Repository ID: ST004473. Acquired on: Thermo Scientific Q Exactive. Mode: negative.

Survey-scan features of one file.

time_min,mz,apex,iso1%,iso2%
8.81,165.056,4.3e4,-,-
8.83,105.989,3.8e5,-,-
8.83,233.057,8.1e4,-,-
8.83,189.070,8.1e4,-,-
8.83,117.056,6.9e4,-,-
8.83,158.127,4.5e4,-,-
8.83,219.007,4.3e4,-,-
8.85,112.986,2.8e5,-,-
8.85,310.029,1.0e5,-,-
8.85,148.952,6.2e4,-,-
8.85,89.051,5.1e4,-,-
8.85,114.936,5.1e4,-,-
8.85,327.995,4.9e4,-,-
8.85,127.997,4.1e4,-,-
8.88,233.064,4.2e4,-,-
8.88,164.007,3.6e4,-,-
8.90,220.996,6.3e4,-,-
8.90,260.083,5.6e4,-,-
8.93,299.006,4.5e4,-,-
8.93,376.001,4.5e4,-,-
8.93,190.051,4.2e4,-,-
8.93,197.020,3.7e4,-,-
8.95,270.943,7.1e4,-,-
8.95,176.984,6.9e4,-,-
8.95,207.078,3.7e4,-,-
8.97,256.996,4.8e4,-,-
9.00,132.982,1.4e5,-,-
9.00,228.932,1.0e5,-,-
9.00,123.989,8.5e4,-,-
9.00,180.926,8.1e4,-,-
9.00,158.989,5.1e4,-,-
9.02,242.078,9.6e4,-,-
9.02,113.036,3.7e4,-,-
9.05,78.919,4.3e4,-,-
9.05,157.051,4.1e4,-,-
9.07,317.148,1.9e5,-,-
9.07,122.022,1.1e5,-,-
9.07,199.056,9.8e4,-,-
9.07,318.055,9.1e4,-,-
9.07,295.166,7.7e4,-,-
9.07,411.107,5.7e4,-,-
9.07,89.051,4.5e4,-,-
9.07,310.042,3.8e4,-,-
9.09,246.028,1.3e5,-,-
9.09,269.212,1.2e5,-,-
9.09,276.044,1.2e5,-,-
9.09,317.140,1.1e5,-,-
9.09,113.024,9.9e4,-,-
9.09,265.148,9.0e4,-,-
9.09,126.020,4.9e4,-,-
9.09,212.189,4.7e4,-,-
9.09,295.228,4.4e4,-,-
9.12,323.157,1.9e5,-,-
9.12,190.043,1.2e5,-,-
9.12,448.197,1.1e5,-,-
9.12,71.014,4.8e4,-,-
9.14,214.070,3.2e5,-,-
9.14,357.109,3.1e5,27,-
9.14,272.099,2.3e5,-,-
9.14,228.064,2.1e5,-,-
9.14,246.066,2.0e5,-,-
9.14,143.071,1.7e5,-,-
9.14,359.150,1.5e5,-,-
9.14,294.094,1.4e5,-,-
9.14,317.102,1.3e5,-,-
9.14,299.138,1.1e5,-,-
9.14,389.128,8.7e4,-,-
9.14,248.057,7.1e4,-,-
9.14,120.020,7.1e4,-,-
9.14,228.039,6.8e4,-,-
9.16,73.029,4.0e5,-,-
9.16,188.046,3.0e5,-,-
9.16,252.083,2.3e5,7,-
9.16,113.061,2.3e5,-,-
9.16,204.055,1.7e5,-,-
9.16,268.122,1.4e5,-,-
9.16,325.184,1.3e5,-,-
9.16,138.988,1.0e5,-,-
9.16,365.167,9.5e4,-,-
9.16,269.249,9.2e4,-,-
9.16,218.094,8.8e4,-,-
9.16,121.014,7.4e4,-,-
9.16,339.200,7.3e4,-,-
9.16,297.153,7.2e4,-,-
9.16,250.112,6.8e4,-,-
9.16,307.048,6.2e4,-,-
9.16,126.056,5.6e4,-,-
9.16,367.358,4.7e4,-,-
9.18,253.217,1.8e5,-,-
9.18,215.065,1.8e5,-,-
9.18,141.092,6.7e4,-,-
9.18,343.173,5.9e4,-,-
9.18,319.097,5.3e4,-,-
9.18,89.926,4.9e4,-,-
9.18,123.009,3.9e4,-,-
9.21,85.029,1.3e5,-,-
9.21,127.997,4.6e4,-,-
9.21,215.129,4.5e4,-,-
9.21,89.051,4.5e4,-,-
9.21,193.096,4.4e4,-,-
